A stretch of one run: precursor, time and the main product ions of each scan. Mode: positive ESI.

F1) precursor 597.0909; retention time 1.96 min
-----
[135.0126,6]
[144.9980,6]
[163.0108,100]
[164.0144,8]
[181.0243,3]
[234.9489,3]
[236.9866,7]
[252.9602,8]
[254.9983,12]
[273.0113,25]
[274.0151,4]
[349.9765,5]
[350.9883,5]
[377.9713,15]
[378.9794,35]
[379.9831,8]
[395.9855,4]
[435.0525,7]
[495.0208,5]
-----

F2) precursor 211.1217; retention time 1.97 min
-----
[70.0203,64]
[71.9994,8]
[86.0563,27]
[98.0219,33]
[110.0225,8]
[114.0571,24]
[115.0598,7]
[125.0392,9]
[127.0524,10]
[132.0687,16]
[134.9480,10]
[135.0131,7]
[138.0954,93]
[139.1017,10]
[153.0363,20]
[154.0443,100]
[155.1250,13]
[166.0956,9]
[167.1259,8]
[183.1244,38]
[194.0907,17]
[211.1223,50]
-----

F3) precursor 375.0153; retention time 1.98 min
-----
[163.0112,5]
[174.9804,4]
[192.9925,5]
[195.0637,11]
[197.1051,3]
[211.0045,5]
[218.9755,13]
[227.0027,3]
[229.0184,5]
[236.9869,19]
[254.9994,32]
[273.0116,100]
[274.0154,9]
[291.0230,9]
[315.0075,10]
[333.0183,14]
-----

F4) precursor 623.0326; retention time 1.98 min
-----
[269.9204,4]
[287.9319,4]
[289.9284,6]
[290.9130,4]
[291.9244,4]
[331.9410,12]
[333.9361,4]
[351.9485,8]
[353.9443,4]
[393.9621,22]
[413.9688,13]
[415.9648,12]
[455.9826,20]
[457.9778,7]
[475.9892,20]
[477.9846,39]
[478.9833,4]
[540.0033,93]
[541.0065,10]
[558.0148,33]
[559.0171,4]
[623.0313,100]
-----

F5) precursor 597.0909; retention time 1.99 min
-----
[144.9979,4]
[163.0109,100]
[164.0146,9]
[181.0238,4]
[218.9758,4]
[236.9876,7]
[252.9616,7]
[255.0005,11]
[273.0110,28]
[349.9764,3]
[350.9869,4]
[377.9721,14]
[378.9801,36]
[379.9834,5]
[395.9830,4]
[435.0560,7]
-----

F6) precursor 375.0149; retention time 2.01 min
-----
[174.9799,5]
[192.9921,4]
[195.0632,7]
[211.0052,6]
[218.9743,12]
[224.9844,5]
[236.9871,19]
[254.9995,37]
[273.0110,100]
[274.0146,10]
[291.0239,10]
[315.0068,9]
[333.0189,13]
-----

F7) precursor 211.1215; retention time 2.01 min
-----
[70.0206,93]
[86.0560,33]
[94.9712,13]
[98.0216,33]
[111.9916,7]
[114.0570,43]
[116.9975,11]
[124.9778,15]
[132.0693,21]
[134.9503,14]
[138.0957,97]
[139.0982,12]
[145.9771,12]
[152.9593,11]
[153.0372,21]
[154.0443,100]
[155.0496,7]
[155.1254,15]
[163.0113,7]
[166.0950,8]
[183.1226,23]
[211.1202,66]
-----

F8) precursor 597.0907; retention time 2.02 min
-----
[135.0127,5]
[144.9984,7]
[163.0111,100]
[164.0150,11]
[218.9761,3]
[236.9850,9]
[252.9602,8]
[254.9990,21]
[273.0110,36]
[274.0139,4]
[291.0219,5]
[349.9778,3]
[350.9890,4]
[377.9718,9]
[378.9793,53]
[379.9799,9]
[435.0500,6]
[437.0984,3]
[439.1407,4]
[451.1258,4]
[495.0269,3]
-----

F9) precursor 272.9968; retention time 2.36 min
-----
[78.9787,4]
[98.9381,3]
[110.0346,9]
[124.9776,5]
[132.9264,7]
[138.0347,52]
[145.9753,4]
[148.9417,48]
[149.9431,3]
[150.9392,7]
[166.9542,16]
[169.1070,7]
[177.9122,6]
[192.9373,17]
[193.9402,3]
[195.0631,100]
[195.9233,6]
[196.0655,12]
[197.1047,17]
[210.9479,17]
-----

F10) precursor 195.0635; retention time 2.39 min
-----
[70.0208,5]
[83.0193,11]
[98.0219,4]
[98.9377,4]
[109.0029,7]
[110.0350,35]
[123.0091,19]
[138.0345,100]
[139.0379,7]
[150.9391,3]
[154.0449,8]
[195.0635,28]
-----

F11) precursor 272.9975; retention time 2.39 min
-----
[70.9134,3]
[110.0358,7]
[115.9703,5]
[124.9788,4]
[132.9250,8]
[138.0345,44]
[148.9414,30]
[149.9409,3]
[150.9378,8]
[166.9546,13]
[169.1075,5]
[177.9125,6]
[192.9361,19]
[195.0631,100]
[195.9260,3]
[196.0648,7]
[197.1050,18]
[210.9497,12]
-----

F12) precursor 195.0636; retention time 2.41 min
-----
[83.0189,11]
[98.0215,4]
[98.9362,4]
[109.0040,3]
[110.0352,27]
[111.0368,3]
[123.0083,16]
[132.9250,4]
[138.0348,100]
[139.0376,11]
[150.9396,4]
[154.0431,8]
[195.0637,29]
-----

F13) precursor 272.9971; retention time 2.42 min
-----
[70.9149,3]
[72.8941,3]
[110.0352,7]
[115.9711,10]
[124.9746,4]
[132.9252,13]
[133.9136,3]
[138.0344,66]
[148.9422,50]
[149.9402,4]
[150.9388,14]
[166.9547,20]
[169.1086,8]
[177.9113,7]
[185.9223,3]
[192.9380,16]
[195.0644,100]
[195.9246,7]
[196.0675,8]
[197.1043,23]
[210.9500,15]
-----

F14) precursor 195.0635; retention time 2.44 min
-----
[69.0006,4]
[70.0220,4]
[83.0190,9]
[109.0030,5]
[110.0353,33]
[123.0093,18]
[124.0795,4]
[132.9260,5]
[138.0345,100]
[139.0372,7]
[150.9395,5]
[154.0445,4]
[195.0637,28]
-----

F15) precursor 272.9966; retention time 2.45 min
-----
[78.9787,3]
[98.9368,3]
[110.0354,4]
[115.9715,6]
[124.9777,4]
[132.9256,11]
[138.0345,45]
[145.9795,3]
[148.9415,32]
[149.9438,3]
[150.9377,11]
[166.9552,16]
[169.1068,6]
[177.9113,5]
[192.9368,17]
[195.0628,100]
[195.9249,5]
[196.0679,5]
[197.1028,16]
[210.9496,16]
[211.1220,4]
[212.9466,4]
-----

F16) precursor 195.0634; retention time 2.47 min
-----
[69.0002,3]
[70.0205,3]
[83.0195,5]
[98.9365,4]
[103.9767,3]
[109.0034,4]
[110.0353,25]
[123.0090,20]
[138.0344,100]
[139.0362,7]
[150.9394,4]
[154.0424,5]
[195.0630,20]
-----

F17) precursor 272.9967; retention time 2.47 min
-----
[70.9144,3]
[110.0358,6]
[118.8908,3]
[124.9779,4]
[132.9264,12]
[138.0345,44]
[139.0386,3]
[148.9422,40]
[149.9394,4]
[150.9394,12]
[166.9542,24]
[168.9514,3]
[169.1070,4]
[177.9098,7]
[192.9366,17]
[195.0636,100]
[195.9258,8]
[196.0660,12]
[197.1045,27]
[210.9498,18]
[211.1203,3]
[212.9488,3]
-----

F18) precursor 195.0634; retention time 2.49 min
-----
[70.0210,4]
[83.0191,7]
[98.9368,5]
[109.0032,6]
[110.0351,30]
[123.0090,16]
[124.0783,3]
[132.9250,4]
[138.0347,100]
[139.0380,6]
[150.9389,5]
[154.0436,5]
[195.0636,23]
-----

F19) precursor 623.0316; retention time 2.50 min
-----
[125.9581,4]
[269.9194,5]
[287.9332,4]
[289.9279,7]
[290.9117,4]
[331.9413,11]
[333.9364,4]
[351.9488,9]
[353.9440,5]
[373.9543,4]
[393.9619,24]
[413.9695,13]
[415.9650,12]
[455.9814,18]
[457.9773,6]
[475.9894,22]
[477.9844,37]
[478.9859,4]
[540.0035,94]
[541.0059,10]
[558.0142,31]
[623.0316,100]
-----

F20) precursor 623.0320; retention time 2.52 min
-----
[125.9579,5]
[269.9190,5]
[287.9320,5]
[289.9290,9]
[290.9115,6]
[291.9229,4]
[331.9421,15]
[333.9370,5]
[351.9486,10]
[353.9453,6]
[393.9614,24]
[395.9584,5]
[413.9690,16]
[415.9656,15]
[455.9823,21]
[457.9775,6]
[475.9887,24]
[477.9843,41]
[540.0034,100]
[541.0067,11]
[558.0149,32]
[623.0315,97]
-----

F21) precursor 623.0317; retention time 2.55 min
-----
[269.9193,5]
[289.9281,8]
[290.9118,5]
[291.9235,5]
[329.9471,5]
[331.9415,15]
[333.9382,5]
[351.9490,10]
[353.9438,5]
[373.9552,5]
[393.9615,25]
[413.9683,14]
[415.9645,16]
[455.9815,23]
[457.9763,8]
[475.9879,24]
[477.9842,39]
[478.9807,4]
[540.0031,100]
[541.0057,11]
[558.0131,33]
[623.0310,98]
-----

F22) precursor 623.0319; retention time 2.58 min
-----
[125.9575,5]
[269.9210,5]
[287.9323,5]
[289.9282,9]
[290.9103,5]
[291.9237,5]
[309.9383,5]
[329.9456,6]
[331.9416,15]
[351.9498,10]
[353.9471,6]
[393.9627,27]
[413.9690,17]
[415.9657,15]
[455.9814,21]
[457.9788,7]
[475.9882,25]
[477.9848,39]
[540.0038,100]
[541.0050,12]
[558.0145,33]
[623.0317,97]
-----

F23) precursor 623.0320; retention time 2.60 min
-----
[269.9198,5]
[287.9323,6]
[289.9280,8]
[290.9124,5]
[311.9331,5]
[331.9415,13]
[351.9485,11]
[353.9444,6]
[373.9572,5]
[393.9615,26]
[395.9578,5]
[413.9684,17]
[415.9644,14]
[455.9807,20]
[457.9787,7]
[475.9904,23]
[477.9841,38]
[478.9829,5]
[540.0031,100]
[541.0054,12]
[558.0150,35]
[623.0316,98]
-----

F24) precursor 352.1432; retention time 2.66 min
-----
[80.0078,38]
[91.0147,5]
[119.0140,10]
[137.0279,100]
[138.0319,5]
-----

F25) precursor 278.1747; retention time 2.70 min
-----
[91.0138,27]
[98.9369,100]
[105.0322,28]
[116.9514,47]
[117.0336,46]
[129.0363,16]
[134.9643,38]
[155.0558,31]
[158.9253,19]
[168.9210,13]
[176.9640,17]
[178.0511,13]
[179.0580,38]
[191.0600,59]
[192.0689,19]
[193.0761,13]
[194.9758,38]
[203.0608,18]
[204.0681,24]
[205.0766,23]
[218.0881,44]
[233.1099,17]
-----

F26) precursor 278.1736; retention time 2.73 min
-----
[78.9805,15]
[91.0148,36]
[98.9374,100]
[105.0344,13]
[115.9697,16]
[116.9515,26]
[117.0343,34]
[134.9647,30]
[155.0557,27]
[158.9235,19]
[178.0515,14]
[179.0603,18]
[191.0611,49]
[192.0669,14]
[193.0747,16]
[194.9764,22]
[203.0604,21]
[204.0708,13]
[205.0787,45]
[218.0858,36]
[233.1124,45]
[278.1747,16]
-----

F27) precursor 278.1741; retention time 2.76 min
-----
[91.0153,23]
[98.9366,100]
[105.0335,25]
[116.9518,26]
[117.0360,27]
[134.9649,22]
[152.9775,9]
[155.0559,31]
[158.9257,16]
[176.9638,20]
[178.0520,12]
[179.0589,17]
[191.0609,64]
[192.0643,20]
[194.9762,38]
[197.1052,14]
[203.0631,11]
[204.0708,16]
[205.0783,28]
[212.9866,10]
[218.0874,36]
[233.1110,44]
-----

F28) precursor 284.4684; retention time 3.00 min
-----
[70.0205,23]
[110.0351,100]
[111.0391,7]
[112.0511,12]
[138.0370,5]
[140.0516,5]
[145.9796,8]
[156.0485,49]
[162.0732,20]
[166.0331,7]
[169.0692,19]
[170.9733,6]
[185.0719,6]
[189.0869,5]
[207.0991,11]
[209.1405,6]
[211.0956,59]
[217.0846,5]
[228.1225,14]
[232.0965,6]
[235.0973,22]
[253.1131,7]
-----

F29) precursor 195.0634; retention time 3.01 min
-----
[70.0209,3]
[83.0191,7]
[98.0225,4]
[109.0039,4]
[110.0350,29]
[123.0086,16]
[138.0345,100]
[139.0376,8]
[154.0442,5]
[195.0636,22]
-----

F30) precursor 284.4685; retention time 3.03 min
-----
[70.0214,23]
[93.0059,13]
[110.0350,100]
[111.0419,9]
[112.0500,7]
[115.0513,7]
[124.9785,7]
[134.9486,8]
[138.0334,9]
[156.0468,52]
[162.0760,15]
[166.0350,10]
[169.0757,9]
[173.0392,7]
[185.0765,12]
[192.0891,7]
[207.1027,8]
[211.0955,61]
[217.0879,16]
[235.0981,31]
[253.1136,9]
[266.1528,8]
-----

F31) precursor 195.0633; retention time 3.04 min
-----
[70.0212,4]
[83.0193,7]
[98.0215,3]
[109.0028,5]
[110.0354,29]
[123.0087,20]
[138.0345,100]
[139.0370,9]
[154.0442,4]
[195.0629,21]
-----

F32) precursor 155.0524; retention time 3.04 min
-----
[63.9531,30]
[70.0203,4]
[78.9792,100]
[79.9814,3]
[85.9630,5]
[94.9702,14]
[103.9770,8]
[115.9690,3]
-----

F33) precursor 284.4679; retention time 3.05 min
-----
[70.0212,20]
[110.0350,100]
[111.0367,9]
[112.0524,7]
[115.0536,5]
[136.0544,6]
[138.0353,6]
[139.0437,5]
[152.0399,15]
[156.0486,47]
[162.0748,7]
[166.0331,7]
[169.0786,12]
[190.0700,6]
[194.0681,10]
[207.1002,7]
[211.0965,54]
[217.0894,7]
[228.1214,12]
[235.0999,44]
[249.0760,6]
[253.1148,15]
-----

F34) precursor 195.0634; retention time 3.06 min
-----
[70.0201,4]
[83.0193,6]
[109.0043,4]
[110.0351,24]
[123.0086,17]
[132.9258,3]
[138.0344,100]
[139.0373,10]
[150.9379,3]
[154.0446,6]
[195.0628,20]
-----

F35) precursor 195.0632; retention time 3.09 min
-----
[70.0212,3]
[83.0194,7]
[109.0035,4]
[110.0355,23]
[123.0085,19]
[138.0344,100]
[139.0378,6]
[150.9389,3]
[154.0435,3]
[195.0628,22]
-----

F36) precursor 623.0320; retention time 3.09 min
-----
[269.9211,4]
[287.9332,5]
[289.9269,7]
[290.9123,4]
[329.9450,4]
[331.9412,12]
[351.9495,7]
[353.9432,4]
[373.9543,4]
[393.9614,22]
[395.9592,5]
[413.9695,15]
[415.9644,14]
[455.9815,18]
[457.9794,6]
[475.9881,21]
[477.9843,39]
[478.9839,4]
[540.0033,95]
[541.0060,11]
[558.0145,31]
[623.0314,100]
-----

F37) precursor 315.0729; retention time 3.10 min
-----
[98.9374,82]
[115.0187,26]
[116.9511,57]
[123.0108,44]
[134.9636,22]
[143.0182,17]
[152.9775,15]
[159.0145,40]
[161.0315,58]
[176.9626,45]
[187.0143,31]
[191.0090,18]
[194.9757,100]
[205.0413,51]
[212.9884,35]
[223.0543,64]
[233.0396,23]
[251.0509,73]
[252.0547,17]
[269.0630,16]
[279.0483,54]
[297.0589,18]
-----

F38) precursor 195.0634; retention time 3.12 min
-----
[70.0217,3]
[83.0199,8]
[88.9987,4]
[109.0031,6]
[110.0349,32]
[123.0087,16]
[135.0113,5]
[138.0345,100]
[139.0377,8]
[154.0445,4]
[195.0627,24]
-----

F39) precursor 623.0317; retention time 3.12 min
-----
[125.9580,5]
[287.9324,6]
[289.9281,8]
[290.9122,4]
[291.9228,4]
[331.9410,13]
[351.9490,10]
[353.9438,5]
[373.9531,4]
[393.9612,23]
[395.9576,4]
[413.9684,14]
[415.9646,15]
[455.9814,19]
[457.9772,6]
[475.9880,25]
[477.9847,40]
[478.9836,4]
[540.0027,98]
[541.0051,12]
[558.0143,30]
[623.0315,100]
-----

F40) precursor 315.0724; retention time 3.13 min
-----
[98.9373,100]
[115.0193,13]
[116.9508,46]
[123.0109,20]
[134.9644,22]
[152.9756,8]
[159.0156,20]
[161.0318,26]
[176.9626,72]
[178.9954,9]
[187.0144,11]
[191.0071,12]
[194.9754,73]
[205.0403,22]
[212.9867,45]
[214.9964,8]
[223.0527,36]
[233.0397,10]
[251.0513,41]
[253.0294,12]
[269.0610,9]
[279.0498,21]
-----

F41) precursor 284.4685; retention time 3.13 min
-----
[70.0217,14]
[78.9792,7]
[110.0355,100]
[111.0353,8]
[115.0532,8]
[124.9780,6]
[140.0516,7]
[156.0482,50]
[157.0488,6]
[162.0721,6]
[169.0712,14]
[174.0733,6]
[185.0750,16]
[193.0085,6]
[194.0707,9]
[207.0958,6]
[211.0953,71]
[217.0883,12]
[228.1229,11]
[231.1018,14]
[235.0989,34]
[253.1120,8]
-----

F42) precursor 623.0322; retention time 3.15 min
-----
[125.9580,4]
[269.9208,5]
[287.9326,5]
[289.9278,8]
[290.9122,5]
[329.9449,5]
[331.9404,14]
[333.9383,5]
[351.9485,12]
[373.9534,5]
[393.9617,26]
[413.9692,15]
[415.9643,15]
[455.9814,22]
[457.9770,7]
[475.9883,26]
[477.9847,39]
[478.9854,5]
[540.0032,99]
[541.0055,11]
[558.0142,33]
[623.0317,100]
-----

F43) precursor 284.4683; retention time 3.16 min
-----
[70.0205,8]
[93.0061,5]
[110.0352,100]
[111.0393,6]
[112.0515,8]
[134.9456,10]
[141.0723,7]
[152.0408,8]
[156.0473,40]
[157.0507,7]
[166.0347,15]
[169.0716,12]
[185.0768,7]
[207.1019,18]
[211.0962,47]
[212.0932,6]
[217.0856,9]
[228.1237,6]
[231.1026,14]
[232.1055,5]
[235.1009,44]
[253.1135,10]
-----

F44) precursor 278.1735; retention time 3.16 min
-----
[91.0152,25]
[98.9374,100]
[105.0331,34]
[116.9511,48]
[117.0351,35]
[129.0360,20]
[134.9642,28]
[155.0560,45]
[176.9624,27]
[178.0527,15]
[179.0599,24]
[191.0594,59]
[192.0642,17]
[194.9762,26]
[203.0627,18]
[204.0703,21]
[205.0770,35]
[212.9875,17]
[217.0790,13]
[218.0856,19]
[233.1127,39]
[278.1754,15]
-----

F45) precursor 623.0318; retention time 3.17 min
-----
[269.9196,5]
[287.9310,6]
[289.9280,8]
[290.9120,5]
[291.9232,5]
[329.9453,5]
[331.9407,14]
[333.9374,4]
[351.9488,10]
[353.9442,6]
[373.9543,5]
[393.9615,27]
[413.9701,15]
[415.9655,14]
[455.9817,19]
[457.9768,7]
[475.9887,26]
[477.9844,40]
[540.0034,100]
[541.0060,12]
[558.0147,32]
[623.0314,91]
-----

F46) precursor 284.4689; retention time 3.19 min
-----
[70.0193,13]
[83.0190,12]
[110.0353,100]
[111.0385,8]
[112.0507,14]
[115.0511,8]
[120.0228,7]
[130.0314,7]
[156.0468,38]
[162.0741,19]
[166.0364,13]
[167.0647,7]
[169.0738,22]
[207.0273,7]
[207.1012,7]
[211.0967,54]
[212.1012,8]
[221.1198,7]
[228.1237,18]
[235.0978,31]
[249.1271,10]
[253.1109,11]
-----

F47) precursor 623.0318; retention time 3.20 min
-----
[269.9205,5]
[287.9319,6]
[289.9268,7]
[290.9113,6]
[291.9220,5]
[331.9417,12]
[333.9380,5]
[351.9496,10]
[353.9458,4]
[373.9544,4]
[393.9619,24]
[413.9691,15]
[415.9647,15]
[455.9811,21]
[457.9762,5]
[475.9883,24]
[477.9841,37]
[478.9796,5]
[540.0033,100]
[541.0065,11]
[558.0147,33]
[623.0314,92]
-----

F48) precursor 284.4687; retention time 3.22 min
-----
[70.0210,16]
[110.0353,100]
[111.0385,5]
[112.0493,6]
[129.0686,5]
[138.0366,5]
[146.9726,7]
[147.0124,6]
[152.9621,6]
[156.0482,42]
[162.0739,14]
[166.0328,10]
[185.0771,6]
[194.0700,5]
[207.1020,14]
[211.0973,41]
[228.1258,12]
[231.1049,9]
[235.0989,33]
[236.1070,5]
[253.1091,9]
[257.0660,5]
-----

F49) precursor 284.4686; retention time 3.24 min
-----
[70.0210,14]
[110.0354,100]
[111.0365,6]
[138.0342,10]
[141.0747,6]
[147.0161,12]
[152.0403,8]
[156.0472,38]
[162.0766,14]
[166.0301,8]
[169.0736,11]
[185.0770,6]
[207.1028,15]
[211.0512,11]
[211.0969,53]
[217.0911,6]
[228.1233,11]
[235.0976,36]
[239.0559,10]
[249.1260,6]
[257.0641,34]
[258.0657,9]
-----

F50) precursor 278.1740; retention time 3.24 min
-----
[91.0155,25]
[98.9371,100]
[105.0327,25]
[116.9515,50]
[117.0334,33]
[129.0376,16]
[134.9657,22]
[155.0572,17]
[176.9624,23]
[178.0493,17]
[179.0586,25]
[191.0605,39]
[192.0656,11]
[194.9754,40]
[203.0640,14]
[204.0681,18]
[205.0797,26]
[212.9873,12]
[217.0784,12]
[218.0874,37]
[233.1103,20]
[278.1725,17]
-----

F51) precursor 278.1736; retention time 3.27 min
-----
[91.0151,23]
[98.9373,100]
[105.0330,31]
[116.9513,46]
[117.0341,25]
[129.0365,13]
[134.9651,35]
[155.0560,20]
[158.9237,11]
[176.9623,29]
[178.0518,21]
[179.0576,16]
[191.0598,49]
[192.0674,17]
[194.9747,35]
[198.1103,10]
[203.0618,19]
[204.0692,25]
[205.0756,16]
[212.9885,20]
[218.0878,25]
[233.1129,28]
-----

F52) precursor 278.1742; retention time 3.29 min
-----
[91.0150,11]
[98.9373,100]
[105.0323,31]
[116.9514,46]
[117.0361,24]
[129.0365,12]
[134.9646,29]
[155.0565,30]
[176.9631,25]
[178.0523,21]
[179.0588,22]
[191.0600,64]
[192.0679,17]
[193.0762,13]
[194.9760,36]
[203.0618,14]
[204.0701,11]
[205.0784,19]
[212.9903,20]
[218.0869,48]
[233.1113,34]
[278.1745,12]
-----

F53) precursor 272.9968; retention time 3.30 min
-----
[70.0213,4]
[110.0357,9]
[115.9679,4]
[124.9784,4]
[132.9247,9]
[138.0351,62]
[141.1090,6]
[145.9745,8]
[148.9408,30]
[150.9388,9]
[166.9548,17]
[168.9386,5]
[169.1066,6]
[170.9305,6]
[177.9108,4]
[192.9390,7]
[195.0632,100]
[195.9255,8]
[196.0661,6]
[197.1059,33]
[210.9493,21]
[211.1197,4]
-----

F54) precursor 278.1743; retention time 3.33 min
-----
[91.0148,41]
[98.9366,100]
[105.0325,33]
[116.9509,67]
[117.0347,44]
[134.9640,30]
[152.9780,20]
[155.0545,23]
[176.9624,35]
[178.0526,16]
[179.0591,14]
[191.0603,56]
[192.0657,23]
[193.0742,12]
[194.9752,47]
[198.1083,11]
[203.0617,24]
[204.0695,17]
[205.0775,35]
[218.0872,38]
[233.1124,47]
[278.1728,13]
-----

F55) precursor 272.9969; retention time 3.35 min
-----
[70.0206,4]
[98.9361,5]
[124.9762,9]
[132.9268,6]
[133.9164,5]
[134.9450,4]
[138.0347,59]
[142.9231,4]
[148.9408,24]
[150.9386,19]
[152.9608,5]
[166.9562,19]
[169.1055,7]
[177.9108,5]
[192.9381,7]
[195.0635,100]
[195.9240,5]
[196.0640,17]
[197.1061,33]
[198.1093,5]
[210.9490,12]
[211.1225,8]
-----

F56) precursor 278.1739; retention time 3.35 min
-----
[91.0148,27]
[98.9374,100]
[105.0320,34]
[116.9509,43]
[117.0347,37]
[129.0358,10]
[134.9640,12]
[152.9787,21]
[155.0552,21]
[176.9621,33]
[179.0590,12]
[191.0605,62]
[192.0652,14]
[194.9761,36]
[203.0627,20]
[204.0680,11]
[205.0779,40]
[212.9875,16]
[218.0876,21]
[233.1130,29]
[234.1131,11]
[278.1746,19]
-----

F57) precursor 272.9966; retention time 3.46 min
-----
[98.9408,5]
[110.0360,6]
[116.9520,4]
[118.8898,4]
[124.0797,4]
[132.9265,9]
[134.9613,4]
[138.0343,44]
[142.9241,4]
[148.9424,25]
[150.9395,9]
[166.9556,17]
[169.1067,4]
[176.0888,4]
[177.9133,4]
[192.9368,13]
[195.0641,100]
[195.9238,4]
[196.0615,5]
[197.1054,25]
[210.9487,17]
[211.1225,4]
-----

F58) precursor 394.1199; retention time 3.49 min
-----
[98.9364,9]
[110.0361,10]
[120.0452,5]
[130.0314,9]
[155.0492,6]
[168.0524,20]
[178.9761,5]
[182.9790,6]
[191.0090,6]
[196.0536,21]
[197.1034,5]
[200.9931,5]
[211.1248,7]
[213.0487,5]
[214.0639,100]
[215.0047,5]
[215.0682,14]
[231.0443,6]
[238.0672,5]
[256.9965,7]
[292.9649,15]
[335.0214,5]
-----

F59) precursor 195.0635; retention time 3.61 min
-----
[70.0213,3]
[83.0193,8]
[109.0034,5]
[110.0352,26]
[123.0084,20]
[138.0345,100]
[139.0373,8]
[154.0459,4]
[195.0634,25]
-----

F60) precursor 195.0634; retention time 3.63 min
-----
[83.0194,9]
[109.0038,5]
[110.0347,32]
[123.0082,19]
[138.0347,100]
[139.0373,9]
[154.0431,4]
[195.0635,25]
-----

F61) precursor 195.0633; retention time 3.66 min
-----
[83.0190,11]
[109.0037,6]
[110.0352,26]
[123.0082,20]
[138.0344,100]
[139.0376,8]
[154.0436,5]
[195.0630,23]
-----

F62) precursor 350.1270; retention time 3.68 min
-----
[98.9365,8]
[110.0346,6]
[130.0325,6]
[144.0588,4]
[152.9786,5]
[158.0665,6]
[160.9743,4]
[168.0533,18]
[169.0564,6]
[192.9373,6]
[196.0513,31]
[197.0344,6]
[197.0525,6]
[210.9479,4]
[211.0060,5]
[214.0642,100]
[215.0682,13]
[229.0171,5]
[231.0465,6]
[240.0831,4]
[291.1152,4]
[293.1089,4]
-----

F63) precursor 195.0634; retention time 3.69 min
-----
[69.0004,4]
[83.0192,10]
[109.0031,6]
[110.0350,30]
[123.0086,21]
[138.0345,100]
[139.0380,8]
[154.0437,4]
[195.0637,24]
-----

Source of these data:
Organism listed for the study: Paenibacillus
MS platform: impact HD
Dataset: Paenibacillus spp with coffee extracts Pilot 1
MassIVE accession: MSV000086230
